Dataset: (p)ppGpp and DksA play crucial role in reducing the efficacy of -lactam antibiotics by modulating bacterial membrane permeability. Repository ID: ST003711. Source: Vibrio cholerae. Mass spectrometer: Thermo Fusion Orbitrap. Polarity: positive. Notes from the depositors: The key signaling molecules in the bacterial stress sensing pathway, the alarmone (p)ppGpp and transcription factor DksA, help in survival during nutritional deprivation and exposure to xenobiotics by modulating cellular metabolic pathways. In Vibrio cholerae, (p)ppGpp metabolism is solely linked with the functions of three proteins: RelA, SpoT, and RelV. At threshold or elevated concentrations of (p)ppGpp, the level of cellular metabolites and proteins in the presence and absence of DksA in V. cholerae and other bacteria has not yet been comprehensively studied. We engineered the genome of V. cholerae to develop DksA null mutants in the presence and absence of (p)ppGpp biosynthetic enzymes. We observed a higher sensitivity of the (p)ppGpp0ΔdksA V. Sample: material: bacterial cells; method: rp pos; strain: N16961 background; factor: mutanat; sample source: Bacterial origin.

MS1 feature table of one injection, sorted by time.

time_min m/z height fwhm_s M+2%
10.53 74.097 1.1e5 158 -
10.53 281.248 6.3e4 9 -
10.53 355.153 3.9e4 7 -
10.53 416.373 3.7e4 7 -
10.53 333.171 3.4e4 7 -
10.53 664.458 3.4e4 20 -
10.56 384.347 2.5e6 11 3
10.56 406.329 9.1e5 11 3
10.56 338.342 8.3e5 11 3
10.56 486.379 3.1e5 5 -
10.56 286.310 1.4e5 9 -
10.56 321.240 7.4e4 14 -
10.56 545.416 5.6e4 11 -
10.56 789.669 5.6e4 7 -
10.56 429.405 3.8e4 11 -
10.62 651.567 4.7e5 25 10
10.62 575.503 3.5e5 39 -
10.62 309.204 3.1e5 7 -
10.62 769.499 2.8e5 34 -
10.62 357.147 2.4e5 11 -
10.62 591.496 1.3e5 30 7
10.62 551.504 1.2e5 37 -
10.62 663.454 8.4e4 36 -
10.62 287.222 6.9e4 9 -
10.62 586.541 6.4e4 37 -
10.62 304.248 5.7e4 7 -
10.62 447.347 4.8e4 12 -
10.62 685.436 4.6e4 20 -
10.62 472.397 4.2e4 12 -
10.62 469.329 3.6e4 11 -
10.65 744.554 7.0e5 34 11
10.65 335.165 3.2e5 11 5
10.65 293.209 2.2e5 7 -
10.65 747.517 2.0e5 36 -
10.65 764.543 2.0e5 34 23
10.65 690.508 1.8e5 18 -
10.65 311.258 1.2e5 14 -
10.65 483.272 1.1e5 7 -
10.65 505.254 1.1e5 7 -
10.65 465.261 6.9e4 7 -
10.65 431.155 4.8e4 11 26
10.65 415.183 4.2e4 12 -
10.65 580.445 4.1e4 11 -
10.65 537.535 3.6e4 34 -
10.68 284.295 6.4e5 7 -
10.68 259.206 1.1e5 7 -
10.68 355.215 1.1e5 7 -
10.68 306.277 5.7e4 7 -
10.68 377.197 5.4e4 7 -
10.68 281.188 4.1e4 5 -
10.68 575.490 3.6e4 7 -
10.71 329.172 4.1e4 7 -
10.71 307.190 3.8e4 9 -
10.71 998.649 3.4e4 12 -
10.74 676.491 1.6e5 20 7
10.74 650.476 9.0e4 18 14
10.74 228.232 7.4e4 7 -
10.74 531.408 5.3e4 14 -
10.77 364.261 2.9e5 5 -
10.77 438.503 9.4e4 14 -
10.77 319.284 6.5e4 7 -
10.77 321.240 6.0e4 11 -
10.77 421.223 4.6e4 7 -
10.77 371.258 4.3e4 12 -
10.80 399.358 9.0e5 7 -
10.80 686.473 5.0e5 23 -
10.80 299.258 7.0e4 11 -
10.83 351.723 2.0e5 27 -
10.83 485.290 1.1e5 5 -
10.83 283.263 6.4e4 12 -
10.83 359.747 6.0e4 25 -
10.83 695.966 4.8e4 20 -
10.83 683.465 4.7e4 20 -
10.83 465.249 4.2e4 9 -
10.83 703.451 3.5e4 16 -
10.83 323.256 3.5e4 7 -
10.86 664.492 1.2e7 23 9
10.86 710.473 4.0e5 20 8
10.86 522.597 8.8e4 45 13
10.86 707.465 3.6e4 14 -
10.89 688.491 1.1e7 20 8
10.89 363.723 1.6e5 20 -
10.89 634.453 8.7e4 9 -
10.89 546.400 7.8e4 9 -
10.89 595.382 7.3e4 9 -
10.89 463.303 7.2e4 9 -
10.89 507.329 7.1e4 9 -
10.89 639.408 6.7e4 9 -
10.89 678.480 6.6e4 9 -
10.89 502.374 6.4e4 9 -
10.89 419.277 5.4e4 7 -
10.89 366.373 5.4e4 11 -
10.89 683.434 5.2e4 9 -
10.89 328.285 5.1e4 9 -
10.89 594.582 4.6e4 34 -
10.89 727.461 4.4e4 9 -
10.89 458.348 4.4e4 9 -
10.92 590.426 8.7e4 9 -
10.92 355.734 7.3e4 21 -
10.92 695.465 6.9e4 20 -
